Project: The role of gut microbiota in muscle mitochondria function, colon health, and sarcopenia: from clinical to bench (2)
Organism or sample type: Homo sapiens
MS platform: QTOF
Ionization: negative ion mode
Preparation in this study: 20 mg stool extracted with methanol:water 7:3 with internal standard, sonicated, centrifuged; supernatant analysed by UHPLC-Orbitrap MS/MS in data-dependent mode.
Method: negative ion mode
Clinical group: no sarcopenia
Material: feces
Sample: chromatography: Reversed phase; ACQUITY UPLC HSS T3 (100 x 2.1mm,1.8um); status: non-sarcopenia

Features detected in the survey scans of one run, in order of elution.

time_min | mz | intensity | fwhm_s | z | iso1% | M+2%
8.87 | 143.991 | 2.6e2 | 4 | - | - | -
8.88 | 479.172 | 2.8e2 | 2 | - | - | -
8.89 | 377.230 | 9.0e2 | 4 | - | - | -
8.89 | 525.166 | 8.7e2 | 3 | - | - | -
8.89 | 277.216 | 6.0e2 | 3 | - | - | -
8.89 | 353.185 | 4.3e2 | 2 | - | - | -
8.90 | 380.203 | 1.0e3 | 3 | - | - | -
8.90 | 917.668 | 9.9e2 | 2 | 1 | 58 | -
8.92 | 941.669 | 1.3e3 | 3 | 1 | 55 | -
8.92 | 467.187 | 2.9e2 | 2 | - | - | -
8.92 | 739.369 | 2.7e2 | 2 | - | - | -
8.93 | 501.137 | 4.5e2 | 3 | - | - | -
8.94 | 401.229 | 1.3e3 | 3 | - | - | -
8.94 | 377.185 | 7.6e2 | 3 | - | - | -
8.94 | 355.203 | 4.9e2 | 2 | - | - | -
8.95 | 403.247 | 7.0e2 | 4 | - | - | -
8.95 | 197.190 | 3.2e2 | 4 | - | - | -
8.96 | 509.256 | 1.1e3 | 6 | 1 | 40 | -
8.96 | 195.932 | 3.1e2 | 4 | - | - | -
8.96 | 248.902 | 2.7e2 | 4 | - | - | -
8.97 | 563.268 | 6.2e2 | 4 | - | - | -
8.97 | 495.275 | 3.2e2 | 4 | - | - | -
8.98 | 578.217 | 1.1e3 | 4 | 1 | 43 | -
8.98 | 281.248 | 6.7e2 | 4 | - | - | -
8.98 | 185.154 | 5.3e2 | 6 | - | - | -
8.99 | 255.196 | 5.1e2 | 60 | - | - | -
8.99 | 355.262 | 3.4e2 | 7 | - | - | -
9.00 | 768.861 | 4.6e2 | 264 | - | - | -
9.00 | 551.302 | 2.8e2 | 2 | - | - | -
9.00 | 141.017 | 1.1e3 | 43 | - | - | -
9.00 | 393.227 | 3.0e2 | 5 | - | - | -
9.01 | 243.196 | 9.1e2 | 4 | - | - | -
9.02 | 436.281 | 9.2e2 | 4 | - | - | -
9.02 | 192.958 | 2.6e2 | 4 | - | - | -
9.03 | 257.211 | 1.2e3 | 34 | - | - | -
9.05 | 373.200 | 5.8e2 | 3 | - | - | -
9.05 | 307.203 | 4.9e2 | 3 | - | - | -
9.05 | 226.977 | 2.9e2 | 13 | - | - | -
9.05 | 466.293 | 5.2e2 | 6 | - | - | -
9.06 | 506.323 | 1.0e3 | 4 | - | - | -
9.09 | 457.216 | 8.3e2 | 5 | - | - | -
9.10 | 503.154 | 6.6e2 | 4 | - | - | -
9.10 | 482.084 | 5.9e2 | 2 | - | - | -
9.10 | 427.135 | 5.0e2 | 3 | - | - | -
9.10 | 381.199 | 4.7e2 | 3 | - | - | -
9.10 | 461.160 | 3.4e2 | 3 | - | - | -
9.10 | 422.189 | 3.0e2 | 2 | - | - | -
9.10 | 421.167 | 2.9e2 | 2 | - | - | -
9.11 | 103.977 | 9.2e2 | 48 | - | - | -
9.11 | 484.081 | 4.6e2 | 2 | - | - | -
9.11 | 176.010 | 4.1e2 | 2 | - | - | -
9.11 | 469.207 | 4.1e2 | 3 | - | - | -
9.11 | 343.225 | 3.1e2 | 5 | - | - | -
9.12 | 335.258 | 7.8e2 | 4 | - | - | -
9.12 | 561.158 | 3.2e2 | 2 | - | - | -
9.13 | 464.225 | 1.2e3 | 4 | - | - | -
9.14 | 293.211 | 6.0e2 | 13 | - | - | -
9.15 | 549.287 | 4.0e2 | 14 | - | - | -
9.15 | 154.944 | 3.7e2 | 4 | - | - | -
9.19 | 612.894 | 2.5e2 | 4 | - | - | -
9.20 | 365.268 | 1.2e3 | 3 | - | - | -
9.20 | 341.224 | 4.7e2 | 3 | - | - | -
9.20 | 101.925 | 4.4e2 | 52 | - | - | -
9.20 | 160.936 | 4.3e2 | 33 | - | - | -
9.21 | 119.947 | 3.3e2 | 8 | - | - | -
9.22 | 482.251 | 5.8e2 | 12 | - | - | -
9.23 | 194.989 | 3.1e2 | 4 | - | - | -
9.23 | 253.793 | 3.0e2 | 6 | - | - | -
9.24 | 466.292 | 7.5e2 | 4 | - | - | -
9.24 | 500.913 | 3.3e2 | 8 | - | - | -
9.24 | 355.201 | 2.8e2 | 2 | - | - | -
9.25 | 382.219 | 5.9e2 | 3 | - | - | -
9.26 | 405.263 | 4.6e2 | 5 | - | - | -
9.26 | 471.277 | 3.8e2 | 2 | - | - | -
9.27 | 460.267 | 7.8e2 | 4 | - | - | -
9.27 | 413.263 | 7.4e2 | 2 | - | - | -
9.27 | 457.292 | 7.1e2 | 5 | - | - | -
9.28 | 435.310 | 6.1e2 | 4 | - | - | -
9.28 | 612.893 | 2.8e2 | 8 | - | - | -
9.29 | 204.970 | 4.2e2 | 32 | - | - | -
9.29 | 433.247 | 3.6e2 | 2 | - | - | -
9.29 | 321.220 | 3.3e2 | 6 | - | - | -
9.33 | 194.989 | 3.7e2 | 12 | - | - | -
9.34 | 138.019 | 3.1e2 | 3 | - | - | -
9.34 | 568.360 | 1.1e3 | 5 | - | - | -
9.35 | 571.334 | 1.2e3 | 5 | 1 | 32 | -
9.35 | 223.170 | 8.0e2 | 3 | - | - | -
9.35 | 626.274 | 6.3e2 | 6 | - | - | -
9.35 | 197.906 | 5.3e2 | 16 | - | - | -
9.35 | 544.315 | 5.0e2 | 5 | - | - | -
9.35 | 293.212 | 4.9e2 | 2 | - | - | -
9.36 | 143.991 | 3.6e2 | 8 | - | - | -
9.38 | 269.211 | 1.1e3 | 4 | - | - | -
9.38 | 375.216 | 4.7e2 | 4 | - | - | -
9.38 | 333.218 | 3.5e2 | 2 | - | - | -
9.42 | 101.002 | 5.3e2 | 80 | - | - | -
9.42 | 373.273 | 4.1e2 | 3 | - | - | -
9.44 | 213.186 | 1.4e3 | 24 | - | - | -
9.45 | 295.227 | 1.1e3 | 4 | - | - | -
9.45 | 351.253 | 5.4e2 | 3 | - | - | -
9.45 | 82.954 | 3.9e2 | 7 | - | - | -
9.47 | 197.962 | 6.9e2 | 47 | - | - | -
9.47 | 257.212 | 3.9e2 | 5 | - | - | -
9.47 | 500.913 | 3.9e2 | 26 | - | - | -
9.49 | 377.232 | 1.1e3 | 5 | - | - | -
9.49 | 160.936 | 6.7e2 | 5 | - | - | -
9.49 | 162.914 | 4.1e2 | 3 | - | - | -
9.50 | 431.300 | 6.1e2 | 3 | - | - | -
9.50 | 218.876 | 4.4e2 | 3 | - | - | -
9.50 | 345.237 | 3.2e2 | 3 | - | - | -
9.51 | 245.895 | 1.1e3 | 9 | - | - | -
9.51 | 343.239 | 8.7e2 | 4 | - | - | -
9.51 | 216.880 | 7.2e2 | 3 | - | - | -
9.51 | 407.255 | 5.0e2 | 3 | - | - | -
9.51 | 241.793 | 4.3e2 | 5 | - | - | -
9.52 | 260.946 | 4.3e2 | 3 | - | - | -
9.52 | 549.287 | 3.1e2 | 7 | - | - | -
9.52 | 138.890 | 2.7e2 | 2 | - | - | -
9.53 | 143.991 | 3.1e2 | 5 | - | - | -
9.54 | 770.861 | 4.0e2 | 72 | - | - | -
9.56 | 199.170 | 7.5e2 | 3 | - | - | -
9.60 | 257.211 | 9.0e2 | 2 | - | - | -
9.61 | 236.817 | 3.1e2 | 6 | - | - | -
9.62 | 385.159 | 4.4e2 | 2 | - | - | -
9.62 | 256.846 | 3.1e2 | 3 | - | - | -
9.62 | 249.963 | 3.1e2 | 13 | - | - | -
9.63 | 331.190 | 1.1e3 | 4 | - | - | -
9.63 | 334.162 | 8.2e2 | 3 | - | - | -
9.63 | 255.791 | 3.6e2 | 11 | - | - | -
9.64 | 253.793 | 5.2e2 | 12 | - | - | -
9.64 | 380.204 | 4.6e2 | 4 | - | - | -
9.64 | 119.947 | 3.4e2 | 20 | - | - | -
9.65 | 201.906 | 6.1e2 | 35 | - | - | -
9.66 | 377.230 | 5.8e2 | 5 | - | - | -
9.68 | 537.323 | 1.4e3 | 9 | 1 | 30 | -
9.68 | 227.201 | 4.3e2 | 6 | - | - | -
9.70 | 535.308 | 1.4e3 | 7 | 1 | 35 | -
9.71 | 154.947 | 3.4e2 | 2 | - | - | -
9.73 | 432.277 | 4.7e2 | 3 | - | - | -
9.73 | 342.264 | 8.2e2 | 7 | - | - | -
9.73 | 433.248 | 6.3e2 | 5 | - | - | -
9.73 | 407.278 | 4.0e2 | 3 | - | - | -
9.74 | 405.260 | 1.3e3 | 4 | 1 | 25 | -
9.74 | 442.188 | 1.2e3 | 3 | 1 | 30 | -
9.74 | 463.181 | 5.5e2 | 3 | - | - | -
9.74 | 212.910 | 5.2e2 | 57 | - | - | -
9.74 | 217.853 | 4.2e2 | 2 | - | - | -
9.75 | 973.417 | 6.6e2 | 3 | 1 | 70 | -
9.75 | 515.206 | 5.7e2 | 4 | - | - | -
9.75 | 457.292 | 3.9e2 | 5 | - | - | -
9.75 | 571.285 | 2.8e2 | 4 | - | - | -
9.77 | 560.191 | 6.5e2 | 2 | - | - | -
9.78 | 612.893 | 3.0e2 | 2 | - | - | -
9.79 | 387.229 | 6.2e2 | 2 | - | - | -
9.79 | 201.906 | 4.0e2 | 3 | - | - | -
9.80 | 234.819 | 9.9e2 | 4 | - | - | -
9.80 | 980.011 | 3.0e2 | 4 | - | - | -
9.82 | 462.096 | 4.9e2 | 5 | - | - | -
9.82 | 983.989 | 3.4e2 | 36 | - | - | -
9.83 | 385.239 | 7.1e2 | 7 | - | - | -
9.83 | 484.160 | 7.0e2 | 4 | - | - | -
9.83 | 461.162 | 5.2e2 | 3 | - | - | -
9.83 | 480.307 | 3.2e2 | 4 | - | - | -
9.83 | 359.217 | 5.2e2 | 9 | - | - | -
9.83 | 82.954 | 4.9e2 | 10 | - | - | -
9.83 | 162.914 | 4.5e2 | 11 | - | - | -
9.83 | 362.243 | 3.9e2 | 2 | - | - | -
9.83 | 393.209 | 3.8e2 | 2 | - | - | -
9.83 | 481.169 | 3.2e2 | 3 | - | - | -
9.84 | 499.108 | 1.1e3 | 3 | - | - | -
9.84 | 439.175 | 9.5e2 | 4 | - | - | -
9.84 | 83.931 | 5.9e2 | 4 | - | - | -
9.84 | 943.751 | 5.7e2 | 2 | - | - | -
9.84 | 199.851 | 5.5e2 | 6 | - | - | -
9.84 | 443.190 | 3.9e2 | 2 | - | - | -
9.85 | 463.181 | 1.2e3 | 3 | 1 | 34 | -
9.85 | 721.431 | 1.0e3 | 2 | 1 | 47 | -
9.85 | 539.100 | 4.5e2 | 2 | - | - | -
9.85 | 637.477 | 4.0e2 | 2 | - | - | -
9.85 | 476.277 | 3.1e2 | 3 | - | - | -
9.86 | 97.931 | 1.1e3 | 7 | - | - | -
9.86 | 265.147 | 3.6e2 | 5 | - | - | -
9.86 | 358.219 | 3.0e2 | 3 | - | - | -
9.87 | 138.890 | 9.2e2 | 6 | - | - | -
9.87 | 460.099 | 4.8e2 | 6 | - | - | -
9.87 | 113.926 | 4.1e2 | 5 | - | - | -
9.89 | 236.817 | 4.6e2 | 5 | - | - | -
9.90 | 381.261 | 8.9e2 | 3 | - | - | -
9.92 | 406.221 | 3.0e2 | 3 | - | - | -
9.93 | 59.014 | 4.1e2 | 7 | - | - | -
9.93 | 612.893 | 2.7e2 | 7 | - | - | -
9.93 | 382.295 | 1.3e3 | 3 | 1 | 21 | -
9.93 | 385.269 | 1.0e3 | 3 | - | - | -
9.93 | 409.250 | 8.0e2 | 3 | - | - | -
9.94 | 595.286 | 6.4e2 | 7 | - | - | -
9.94 | 358.202 | 4.8e2 | 4 | - | - | -
9.96 | 160.842 | 6.6e2 | 19 | - | - | -
9.96 | 375.287 | 3.9e2 | 7 | - | - | -
9.98 | 980.012 | 3.7e2 | 10 | - | - | -
9.98 | 213.186 | 1.2e3 | 5 | - | - | -
9.98 | 407.279 | 7.6e2 | 3 | - | - | -
9.98 | 227.201 | 5.3e2 | 10 | - | - | -
9.98 | 983.989 | 3.3e2 | 3 | - | - | -
10.01 | 571.286 | 3.0e2 | 3 | - | - | -
10.02 | 225.185 | 1.2e3 | 3 | - | - | -
10.02 | 461.162 | 4.6e2 | 5 | - | - | -
10.02 | 299.188 | 3.8e2 | 6 | - | - | -
10.02 | 101.002 | 3.5e2 | 6 | - | - | -
10.03 | 141.016 | 3.3e2 | 6 | - | - | -
10.05 | 243.899 | 4.2e2 | 10 | - | - | -
10.06 | 265.147 | 7.3e2 | 8 | - | - | -
10.07 | 379.246 | 8.9e2 | 5 | - | - | -
10.07 | 201.906 | 6.2e2 | 31 | - | - | -
10.08 | 138.890 | 5.4e2 | 3 | - | - | -
10.08 | 397.167 | 4.7e2 | 2 | - | - | -
10.08 | 433.216 | 3.8e2 | 4 | - | - | -
10.08 | 199.850 | 2.9e2 | 5 | - | - | -
10.09 | 382.220 | 1.4e3 | 4 | - | - | -
10.09 | 355.201 | 4.8e2 | 3 | - | - | -
10.09 | 595.491 | 4.4e2 | 3 | - | - | -
10.09 | 571.286 | 3.0e2 | 14 | - | - | -
10.10 | 155.865 | 9.8e2 | 6 | - | - | -
10.10 | 255.791 | 7.2e2 | 8 | - | - | -
10.10 | 162.914 | 3.1e2 | 2 | - | - | -
10.12 | 253.793 | 9.5e2 | 7 | - | - | -
10.13 | 359.221 | 7.3e2 | 4 | - | - | -
10.15 | 307.203 | 4.7e2 | 2 | - | - | -
10.16 | 227.201 | 4.6e2 | 6 | - | - | -
10.16 | 160.936 | 2.9e2 | 6 | - | - | -
10.16 | 980.011 | 2.6e2 | 3 | - | - | -
10.20 | 251.201 | 1.3e3 | 4 | - | - | -
10.20 | 174.967 | 3.3e2 | 14 | - | - | -
10.21 | 351.230 | 4.2e2 | 3 | - | - | -
10.22 | 375.275 | 4.0e2 | 2 | - | - | -
10.27 | 253.793 | 7.5e2 | 8 | - | - | -
10.30 | 549.287 | 1.3e3 | 5 | 1 | 30 | -
10.31 | 236.816 | 3.8e2 | 20 | - | - | -
10.31 | 481.297 | 3.7e2 | 9 | - | - | -
10.31 | 217.854 | 3.5e2 | 11 | - | - | -
10.32 | 255.791 | 5.5e2 | 8 | - | - | -
10.33 | 983.989 | 3.8e2 | 22 | - | - | -
10.33 | 786.839 | 3.2e2 | 5 | - | - | -
10.35 | 114.990 | 3.3e2 | 5 | - | - | -
10.39 | 453.193 | 1.4e3 | 2 | - | - | -
10.39 | 334.251 | 4.7e2 | 2 | - | - | -
10.40 | 83.931 | 2.9e2 | 3 | - | - | -
10.43 | 235.820 | 3.5e2 | 3 | - | - | -
10.44 | 174.966 | 3.8e2 | 10 | - | - | -
10.46 | 253.793 | 6.5e2 | 7 | - | - | -
10.46 | 255.790 | 4.9e2 | 5 | - | - | -
10.49 | 212.910 | 4.8e2 | 30 | - | - | -
10.50 | 197.962 | 4.2e2 | 12 | - | - | -
10.52 | 239.201 | 6.5e2 | 3 | - | - | -
10.52 | 160.938 | 3.1e2 | 9 | - | - | -
10.54 | 101.925 | 4.3e2 | 19 | - | - | -
10.55 | 59.014 | 5.6e2 | 4 | - | - | -
10.55 | 162.914 | 3.9e2 | 7 | - | - | -
10.55 | 363.253 | 2.8e2 | 5 | - | - | -
10.56 | 285.242 | 1.3e3 | 4 | - | - | -
10.56 | 321.219 | 4.9e2 | 4 | - | - | -
10.57 | 307.203 | 3.9e2 | 2 | - | - | -
10.58 | 235.820 | 4.5e2 | 12 | - | - | -
10.58 | 334.222 | 4.2e2 | 3 | - | - | -
10.59 | 199.850 | 5.1e2 | 28 | - | - | -
10.60 | 255.791 | 3.5e2 | 4 | - | - | -
10.62 | 239.201 | 9.7e2 | 4 | - | - | -
10.63 | 227.201 | 8.3e2 | 4 | - | - | -
10.63 | 983.989 | 4.1e2 | 35 | - | - | -
10.66 | 360.266 | 1.1e3 | 3 | - | - | -
10.66 | 387.285 | 6.0e2 | 3 | - | - | -
10.66 | 786.839 | 3.2e2 | 6 | - | - | -
10.67 | 113.926 | 2.8e2 | 6 | - | - | -
10.70 | 174.966 | 3.4e2 | 9 | - | - | -
10.71 | 654.306 | 3.2e2 | 8 | - | - | -
10.73 | 599.365 | 8.6e2 | 15 | 1 | 40 | -
10.75 | 327.232 | 5.7e2 | 3 | - | - | -
10.78 | 114.990 | 3.9e2 | 37 | - | - | -
10.86 | 365.245 | 5.8e2 | 3 | - | - | -
10.88 | 155.865 | 4.4e2 | 24 | - | - | -
10.88 | 628.871 | 2.4e2 | 5 | - | - | -
10.89 | 253.793 | 6.9e2 | 7 | - | - | -
10.89 | 255.791 | 5.7e2 | 4 | - | - | -
10.91 | 303.232 | 9.0e2 | 3 | - | - | -
10.91 | 770.861 | 4.6e2 | 143 | - | - | -
10.94 | 786.838 | 2.9e2 | 9 | - | - | -
10.96 | 241.216 | 1.1e3 | 3 | - | - | -
10.98 | 113.926 | 3.8e2 | 14 | - | - | -
10.99 | 236.816 | 8.1e2 | 7 | - | - | -
11.01 | 162.914 | 5.8e2 | 16 | - | - | -
11.01 | 650.865 | 5.7e2 | 112 | - | - | -
11.01 | 258.863 | 7.2e2 | 17 | - | - | -
11.02 | 97.931 | 9.0e2 | 6 | - | - | -
11.02 | 628.870 | 2.5e2 | 4 | - | - | -
11.03 | 84.939 | 1.3e3 | 5 | - | - | -
11.03 | 325.183 | 8.0e2 | 6 | - | - | -
11.03 | 529.118 | 6.3e2 | 4 | - | - | -
11.03 | 115.949 | 5.5e2 | 8 | - | - | -
11.03 | 86.954 | 4.7e2 | 4 | - | - | -
11.03 | 365.246 | 4.7e2 | 3 | - | - | -
11.04 | 377.162 | 1.4e3 | 3 | - | - | -
11.04 | 82.954 | 5.7e2 | 4 | - | - | -
11.04 | 96.959 | 3.2e2 | 2 | - | - | -
11.05 | 561.084 | 4.7e2 | 2 | - | - | -
11.05 | 415.306 | 3.4e2 | 5 | - | - | -
11.06 | 453.215 | 1.4e3 | 3 | 1 | 21 | -
11.06 | 311.167 | 1.3e3 | 4 | - | - | -
11.06 | 481.297 | 1.2e3 | 5 | 1 | 30 | -
11.06 | 357.206 | 7.1e2 | 3 | - | - | -
11.06 | 635.523 | 5.6e2 | 4 | - | - | -
11.06 | 83.931 | 5.4e2 | 9 | - | - | -
11.06 | 154.944 | 4.9e2 | 6 | - | - | -
11.06 | 355.190 | 7.7e2 | 4 | - | - | -
11.07 | 681.413 | 8.9e2 | 2 | - | - | -
11.07 | 553.140 | 6.1e2 | 4 | - | - | -
11.07 | 411.125 | 4.7e2 | 2 | - | - | -
11.07 | 397.146 | 4.0e2 | 2 | - | - | -
11.08 | 200.858 | 6.8e2 | 4 | - | - | -
11.08 | 786.838 | 3.6e2 | 7 | - | - | -
11.09 | 340.866 | 5.6e2 | 5 | - | - | -
11.09 | 178.843 | 4.3e2 | 7 | - | - | -
11.11 | 199.850 | 5.6e2 | 28 | - | - | -
11.11 | 236.816 | 6.7e2 | 6 | - | - | -
11.11 | 235.820 | 4.4e2 | 6 | - | - | -
11.12 | 113.926 | 4.8e2 | 15 | - | - | -
11.13 | 112.933 | 4.5e2 | 14 | - | - | -
11.14 | 162.913 | 6.4e2 | 14 | - | - | -
11.16 | 983.989 | 3.6e2 | 35 | - | - | -
11.17 | 204.970 | 5.7e2 | 123 | - | - | -
11.19 | 500.912 | 5.0e2 | 142 | - | - | -
11.21 | 340.866 | 4.6e2 | 3 | - | - | -
11.21 | 415.305 | 4.5e2 | 4 | - | - | -
11.22 | 393.892 | 1.3e3 | 180 | - | - | -
11.22 | 83.931 | 3.6e2 | 4 | - | - | -
11.22 | 174.967 | 3.1e2 | 14 | - | - | -
11.23 | 114.990 | 3.9e2 | 21 | - | - | -
11.26 | 236.817 | 4.6e2 | 17 | - | - | -
11.27 | 153.868 | 4.2e2 | 5 | - | - | -
11.27 | 305.248 | 4.0e2 | 2 | - | - | -
11.29 | 1036.991 | 6.5e2 | 244 | - | - | -
11.29 | 612.893 | 4.3e2 | 125 | - | - | -
11.29 | 253.794 | 3.4e2 | 3 | - | - | -
11.30 | 235.820 | 4.3e2 | 4 | - | - | -
11.30 | 786.838 | 3.7e2 | 42 | - | - | -
11.33 | 339.199 | 3.9e2 | 16 | - | - | -
11.36 | 146.966 | 4.0e2 | 16 | - | - | -
11.37 | 495.359 | 7.3e2 | 2 | - | - | -
11.38 | 110.984 | 9.8e2 | 156 | - | - | -
11.40 | 364.938 | 7.3e2 | 153 | - | - | -
11.45 | 174.967 | 4.0e2 | 25 | - | - | -
11.54 | 137.892 | 1.3e3 | 11 | - | - | -
11.55 | 340.867 | 4.8e2 | 2 | - | - | -
11.55 | 299.237 | 1.2e3 | 5 | - | - | -
11.55 | 216.854 | 8.2e2 | 3 | - | - | -
11.55 | 457.131 | 5.0e2 | 2 | - | - | -
11.55 | 113.926 | 3.9e2 | 3 | - | - | -
11.55 | 101.925 | 3.4e2 | 3 | - | - | -
11.55 | 199.850 | 3.2e2 | 5 | - | - | -
11.55 | 243.916 | 3.2e2 | 2 | - | - | -
11.56 | 488.136 | 6.3e2 | 3 | - | - | -
11.56 | 357.206 | 5.6e2 | 3 | - | - | -
11.56 | 428.204 | 5.1e2 | 2 | - | - | -
11.56 | 256.237 | 3.0e2 | 5 | - | - | -
11.56 | 103.977 | 2.5e2 | 3 | - | - | -
11.57 | 159.919 | 3.7e2 | 5 | - | - | -
11.58 | 138.890 | 3.9e2 | 5 | - | - | -
11.59 | 61.988 | 8.2e2 | 17 | - | - | -
11.60 | 190.944 | 3.5e2 | 3 | - | - | -
11.60 | 114.989 | 3.4e2 | 6 | - | - | -
11.60 | 469.910 | 3.1e2 | 6 | - | - | -
11.60 | 457.326 | 2.7e2 | 3 | - | - | -
11.64 | 146.966 | 3.4e2 | 5 | - | - | -
11.67 | 494.255 | 2.7e2 | 3 | - | - | -
11.68 | 156.944 | 1.0e3 | 12 | - | - | -
11.68 | 340.866 | 8.6e2 | 7 | - | - | -
11.68 | 317.224 | 4.2e2 | 2 | - | - | -
11.69 | 199.850 | 5.1e2 | 6 | - | - | -
11.69 | 96.959 | 3.4e2 | 6 | - | - | -
11.69 | 115.949 | 3.3e2 | 8 | - | - | -
11.70 | 311.168 | 5.3e2 | 5 | - | - | -
11.70 | 101.925 | 4.0e2 | 6 | - | - | -
11.70 | 394.331 | 3.0e2 | 2 | - | - | -
11.70 | 465.303 | 8.6e2 | 5 | - | - | -
11.70 | 339.200 | 4.7e2 | 4 | - | - | -
11.71 | 118.927 | 1.4e3 | 7 | - | - | -
11.71 | 100.926 | 1.3e3 | 10 | - | - | -
11.71 | 563.100 | 1.2e3 | 5 | 1 | 43 | -
11.71 | 785.334 | 1.1e3 | 3 | 1 | 63 | -
11.71 | 585.484 | 7.7e2 | 3 | - | - | -
11.71 | 363.250 | 7.0e2 | 3 | - | - | -
11.71 | 563.502 | 6.8e2 | 3 | - | - | -
11.71 | 463.178 | 3.6e2 | 3 | - | - | -
11.71 | 83.931 | 3.1e2 | 3 | - | - | -
11.72 | 481.097 | 9.8e2 | 4 | 1 | 47 | -
11.72 | 84.939 | 6.8e2 | 7 | - | - | -
11.73 | 79.958 | 4.4e2 | 5 | - | - | -
11.74 | 97.931 | 5.7e2 | 21 | - | - | -
11.74 | 214.858 | 3.3e2 | 3 | - | - | -
11.74 | 485.281 | 3.1e2 | 4 | - | - | -
11.75 | 369.242 | 9.8e2 | 7 | - | - | -
11.75 | 317.224 | 2.9e2 | 2 | - | - | -
